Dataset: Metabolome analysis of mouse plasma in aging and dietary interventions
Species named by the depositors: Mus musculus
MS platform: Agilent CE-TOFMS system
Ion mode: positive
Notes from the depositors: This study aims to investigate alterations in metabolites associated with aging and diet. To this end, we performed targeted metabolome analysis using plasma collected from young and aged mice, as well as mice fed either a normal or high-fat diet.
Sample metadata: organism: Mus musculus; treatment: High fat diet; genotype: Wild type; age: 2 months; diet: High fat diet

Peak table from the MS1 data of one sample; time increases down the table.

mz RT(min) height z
66.983 22.99 3.3e3 -
66.024 23.00 9.0e3 -
64.979 23.00 2.7e3 -
116.991 23.01 6.3e3 -
111.991 23.01 2.2e3 -
182.033 23.02 3.2e3 -
67.403 23.03 2.5e3 -
66.465 23.05 5.6e3 -
135.027 23.05 3.4e3 -
153.034 23.07 6.5e3 -
162.990 23.07 4.6e3 -
153.031 23.10 7.4e3 -
116.996 23.11 5.9e3 -
68.025 23.13 4.2e3 -
107.069 23.13 3.7e3 -
66.258 23.14 7.6e3 -
67.522 23.14 2.2e3 -
267.234 23.14 2.2e3 -
64.980 23.15 2.7e3 -
93.049 23.17 3.0e3 -
297.239 23.18 2.9e3 -
182.038 23.18 2.9e3 -
66.366 23.19 6.4e3 -
67.025 23.20 3.2e3 -
66.545 23.21 5.0e3 -
67.200 23.21 3.1e3 -
93.053 23.21 3.0e3 -
425.218 23.23 7.0e3 -
64.877 23.23 2.2e3 -
66.936 23.24 3.4e3 -
429.319 23.24 2.4e3 -
66.343 23.25 6.8e3 -
107.072 23.29 4.0e3 -
153.035 23.30 6.9e3 -
165.014 23.31 2.5e3 -
67.233 23.32 3.0e3 -
67.483 23.33 2.6e3 -
107.069 23.34 3.8e3 -
67.266 23.35 2.7e3 -
51.106 23.35 2.5e3 -
66.253 23.37 8.3e3 -
93.052 23.37 3.2e3 -
425.213 23.39 6.2e3 -
67.380 23.39 2.5e3 -
183.211 23.39 2.5e3 -
66.230 23.41 8.0e3 -
385.291 23.41 2.7e3 -
66.024 23.42 8.8e3 -
66.832 23.42 3.7e3 -
83.035 23.43 2.2e3 -
66.483 23.44 5.7e3 -
182.033 23.44 3.6e3 -
97.203 23.49 3.6e3 -
425.220 23.50 6.6e3 -
93.049 23.50 3.3e3 -
67.021 23.50 3.2e3 -
87.081 23.51 2.8e3 -
67.465 23.52 2.5e3 -
135.028 23.53 2.7e3 -
67.446 23.53 2.4e3 -
68.019 23.57 3.8e3 -
68.998 23.58 5.7e3 -
67.257 23.58 2.8e3 -
64.984 23.63 2.7e3 -
65.991 23.64 9.1e3 -
107.072 23.65 4.2e3 -
135.023 23.67 3.2e3 -
97.216 23.67 2.5e3 -
64.960 23.68 2.6e3 -
111.991 23.68 2.3e3 -
162.990 23.70 4.9e3 -
66.969 23.70 3.4e3 -
101.010 23.70 2.2e3 -
164.984 23.71 2.5e3 -
111.995 23.71 2.2e3 -
65.996 23.72 9.1e3 -
66.371 23.72 6.2e3 -
83.149 23.72 2.6e3 -
153.031 23.74 6.9e3 -
93.052 23.74 3.2e3 -
67.204 23.74 3.0e3 -
297.239 23.74 2.9e3 -
97.202 23.74 2.6e3 -
67.593 23.74 2.2e3 -
68.020 23.75 4.3e3 -
107.069 23.75 3.6e3 -
66.033 23.77 8.7e3 -
66.827 23.78 3.7e3 -
135.023 23.78 3.5e3 -
93.050 23.78 3.3e3 -
67.266 23.78 3.0e3 -
153.035 23.79 6.4e3 -
66.766 23.79 4.0e3 -
487.366 23.79 3.2e3 -
66.014 23.80 8.8e3 -
67.238 23.82 3.0e3 -
197.229 23.82 2.5e3 -
97.171 23.85 5.9e3 -
385.298 23.85 2.3e3 -
68.091 23.87 2.4e3 -
101.013 23.87 2.2e3 -
66.380 23.88 6.3e3 -
67.617 23.88 2.2e3 -
67.285 23.89 2.6e3 -
66.230 23.91 8.3e3 -
68.017 23.91 3.7e3 -
182.038 23.91 2.7e3 -
297.245 23.91 2.6e3 -
67.550 23.91 2.3e3 -
267.228 23.91 2.2e3 -
68.021 23.94 4.2e3 -
297.239 23.95 2.4e3 -
66.024 23.97 8.7e3 -
116.996 23.97 5.2e3 -
66.342 23.98 6.5e3 -
67.026 23.98 3.2e3 -
67.162 23.99 3.7e3 -
153.031 24.01 6.3e3 -
66.446 24.01 5.9e3 -
66.483 24.03 5.4e3 -
93.049 24.03 3.1e3 -
135.027 24.03 3.0e3 -
64.831 24.03 2.3e3 -
66.573 24.04 4.9e3 -
65.991 24.05 9.4e3 -
66.775 24.05 3.8e3 -
64.937 24.05 2.3e3 -
64.872 24.07 2.2e3 -
93.053 24.08 3.0e3 -
67.455 24.08 2.5e3 -
267.234 24.10 2.2e3 -
66.365 24.12 6.7e3 -
385.298 24.14 2.3e3 -
66.253 24.15 7.6e3 -
66.907 24.15 3.3e3 -
93.049 24.15 3.3e3 -
97.169 24.17 3.8e3 -
125.043 24.17 2.2e3 -
67.389 24.18 2.6e3 -
135.027 24.21 4.1e3 -
153.031 24.22 6.6e3 -
64.017 24.22 3.4e3 -
66.813 24.23 3.8e3 -
267.228 24.23 2.6e3 -
68.076 24.23 2.4e3 -
66.230 24.25 8.0e3 -
67.351 24.27 2.5e3 -
425.219 24.28 7.3e3 -
116.997 24.28 4.7e3 -
67.488 24.28 2.2e3 -
165.014 24.31 2.4e3 -
66.408 24.33 6.0e3 -
64.020 24.33 3.4e3 -
83.149 24.34 2.6e3 -
66.343 24.35 6.7e3 -
182.033 24.35 3.7e3 -
66.451 24.38 5.6e3 -
197.224 24.38 2.2e3 -
107.072 24.39 3.7e3 -
66.921 24.39 3.4e3 -
385.298 24.39 2.3e3 -
67.304 24.41 2.6e3 -
67.389 24.41 2.5e3 -
66.973 24.42 3.3e3 -
67.002 24.43 3.2e3 -
385.291 24.43 2.6e3 -
425.213 24.44 6.6e3 -
97.171 24.44 5.9e3 -
97.211 24.44 3.6e3 -
203.078 24.44 2.5e3 -
162.995 24.47 4.4e3 -
84.073 24.47 2.5e3 -
165.014 24.47 2.5e3 -
162.991 24.48 6.2e3 -
84.962 24.48 3.9e3 -
101.009 24.48 2.7e3 -
195.019 24.48 2.4e3 -
67.021 24.50 3.3e3 -
93.049 24.50 2.8e3 -
164.985 24.50 2.3e3 -
67.323 24.51 2.5e3 -
93.053 24.52 3.1e3 -
297.239 24.52 3.1e3 1
68.022 24.53 4.0e3 -
66.832 24.53 3.6e3 -
67.266 24.53 2.8e3 -
64.942 24.53 2.3e3 -
153.035 24.55 6.6e3 -
429.319 24.55 2.3e3 -
64.018 24.58 3.1e3 -
116.986 24.59 4.7e3 -
165.014 24.60 2.5e3 -
164.984 24.60 2.3e3 -
66.371 24.63 6.3e3 -
64.873 24.63 2.2e3 -
67.436 24.64 2.4e3 -
129.033 24.65 5.9e3 -
267.234 24.65 2.1e3 1
66.310 24.68 6.9e3 -
116.996 24.71 5.2e3 -
66.926 24.71 3.6e3 -
197.229 24.71 2.4e3 -
66.484 24.72 5.3e3 -
135.027 24.73 3.4e3 -
153.031 24.74 6.9e3 -
182.038 24.74 2.7e3 -
107.069 24.75 4.1e3 -
93.049 24.75 2.9e3 -
267.229 24.75 2.2e3 -
97.170 24.77 4.1e3 -
297.239 24.77 2.7e3 -
66.855 24.78 3.6e3 -
164.984 24.79 2.6e3 -
67.484 24.79 2.3e3 -
425.213 24.81 6.7e3 -
67.200 24.81 3.0e3 -
66.024 24.84 8.8e3 -
66.230 24.87 9.0e3 -
66.488 24.87 5.3e3 -
267.228 24.87 2.4e3 -
106.087 24.89 2.7e3 -
66.695 24.92 4.2e3 -
51.106 24.92 2.4e3 -
66.667 24.93 4.3e3 -
101.009 24.94 2.6e3 -
66.549 24.95 5.0e3 -
67.021 24.95 3.2e3 -
97.171 24.97 3.9e3 -
66.785 24.97 3.8e3 -
135.027 25.00 3.4e3 -
67.474 25.00 2.3e3 -
66.024 25.01 8.4e3 -
153.031 25.01 7.2e3 -
182.033 25.01 3.3e3 -
84.962 25.01 2.7e3 -
425.213 25.03 6.5e3 -
297.245 25.04 2.8e3 -
87.080 25.04 2.6e3 -
162.995 25.05 3.4e3 -
64.980 25.05 2.8e3 -
101.009 25.05 2.3e3 -
93.049 25.09 3.5e3 -
68.075 25.09 2.6e3 -
197.224 25.09 2.3e3 -
93.052 25.10 2.9e3 -
183.216 25.11 2.3e3 -
66.936 25.13 3.5e3 -
297.239 25.13 2.5e3 1
64.877 25.14 2.2e3 -
267.229 25.18 2.4e3 -
116.996 25.20 5.6e3 -
68.018 25.22 3.9e3 -
165.014 25.22 2.8e3 -
65.968 25.23 9.2e3 -
67.021 25.25 3.2e3 -
67.347 25.25 2.6e3 -
68.072 25.27 2.8e3 -
107.073 25.28 3.6e3 -
67.493 25.31 2.4e3 -
68.997 25.32 5.2e3 -
93.053 25.33 3.0e3 -
425.220 25.34 6.8e3 -
64.017 25.34 3.5e3 -
165.058 25.35 6.1e3 -
182.038 25.35 2.9e3 -
429.320 25.35 2.2e3 -
84.962 25.37 3.1e3 -
51.106 25.37 2.4e3 -
162.995 25.38 4.5e3 -
68.023 25.38 3.9e3 -
153.035 25.39 6.6e3 -
67.313 25.39 2.7e3 -
84.077 25.39 2.1e3 -
66.258 25.41 7.6e3 -
66.846 25.41 3.7e3 -
297.239 25.42 3.0e3 -
66.024 25.44 8.9e3 -
67.171 25.44 3.4e3 -
267.234 25.45 2.3e3 -
68.019 25.51 4.1e3 -
66.230 25.53 8.4e3 -
97.171 25.53 4.8e3 -
135.024 25.55 3.3e3 -
93.049 25.57 3.1e3 -
116.996 25.59 5.4e3 -
457.346 25.62 2.8e3 -
67.238 25.63 2.9e3 -
67.531 25.63 2.3e3 -
66.521 25.64 4.9e3 -
93.052 25.64 3.1e3 -
97.216 25.64 2.4e3 -
197.224 25.65 2.2e3 -
66.615 25.69 4.7e3 -
66.728 25.70 4.3e3 -
87.080 25.70 2.6e3 -
425.220 25.72 7.3e3 -
64.979 25.72 2.8e3 -
267.235 25.72 2.1e3 -
66.230 25.75 8.5e3 -
66.936 25.75 3.4e3 -
101.009 25.75 2.2e3 -
67.025 25.77 3.2e3 -
165.006 25.77 2.4e3 -
377.330 25.78 3.0e3 -
153.035 25.80 7.5e3 -
93.049 25.80 3.1e3 -
66.653 25.81 4.6e3 -
68.068 25.81 2.7e3 -
66.361 25.82 6.4e3 -
67.266 25.82 2.9e3 -
203.078 25.82 2.5e3 -
67.460 25.83 2.3e3 -
68.022 25.87 4.2e3 -
182.038 25.90 2.7e3 -
165.014 25.90 2.6e3 -
164.985 25.90 2.6e3 -
66.983 25.94 3.3e3 -
107.073 25.98 3.6e3 -
67.219 25.99 3.3e3 -
87.081 25.99 2.7e3 -
66.230 26.01 8.0e3 -
83.150 26.01 2.5e3 -
162.991 26.04 6.0e3 -
135.028 26.04 3.8e3 -
84.962 26.04 3.7e3 -
152.047 26.04 2.7e3 -
67.408 26.04 2.5e3 -
67.375 26.04 2.4e3 -
153.031 26.05 7.4e3 -
297.246 26.07 2.5e3 -
67.455 26.09 2.4e3 -
135.024 26.15 3.8e3 -
67.295 26.15 2.7e3 -
197.229 26.15 2.5e3 -
267.228 26.15 2.3e3 -
66.230 26.17 8.4e3 -
64.017 26.17 3.3e3 -
93.052 26.19 3.2e3 -
67.536 26.19 2.3e3 -
66.371 26.20 6.2e3 -
83.149 26.20 2.5e3 -
68.020 26.22 4.5e3 -
107.069 26.23 3.9e3 -
87.081 26.25 2.7e3 -
116.991 26.27 6.0e3 -
297.239 26.28 2.8e3 -
67.437 26.29 2.3e3 -
67.588 26.31 2.2e3 -
153.036 26.32 6.1e3 -
267.229 26.32 2.5e3 -
66.634 26.33 4.6e3 -
116.986 26.34 4.6e3 -
66.249 26.35 7.7e3 -
457.346 26.35 2.7e3 -
203.079 26.35 2.6e3 -
64.836 26.35 2.3e3 -
66.024 26.37 8.9e3 -
97.172 26.37 5.3e3 -
97.203 26.37 3.8e3 -
67.200 26.37 3.0e3 -
67.493 26.37 2.2e3 -
66.230 26.38 8.5e3 -
83.150 26.38 2.6e3 -
64.020 26.40 2.9e3 -
135.024 26.42 3.3e3 -
73.064 26.43 6.6e3 -
107.069 26.45 3.8e3 -
66.253 26.47 7.9e3 -
457.347 26.49 2.7e3 -
135.028 26.50 3.1e3 -
429.320 26.50 2.2e3 -
93.049 26.51 3.2e3 -
65.968 26.52 9.2e3 -
182.033 26.52 3.5e3 -
67.342 26.52 2.6e3 -
153.031 26.55 8.0e3 -
116.991 26.55 7.1e3 -
66.343 26.55 6.6e3 -
165.063 26.55 6.3e3 -
84.961 26.55 3.2e3 -
134.039 26.55 2.6e3 -
67.026 26.57 3.3e3 -
87.081 26.57 2.7e3 -
64.840 26.57 2.2e3 -
162.995 26.59 4.0e3 -
67.162 26.60 3.6e3 -
369.302 26.61 4.6e3 -
197.229 26.61 2.5e3 -
66.540 26.62 5.0e3 -
64.942 26.62 2.4e3 -
66.728 26.63 4.1e3 -
107.073 26.63 3.6e3 -
377.323 26.63 3.1e3 -
66.230 26.64 8.5e3 -
66.757 26.64 4.0e3 -
377.330 26.64 3.3e3 -
67.678 26.64 2.2e3 -
117.006 26.68 2.7e3 -
165.063 26.70 5.7e3 -
116.986 26.70 5.4e3 -
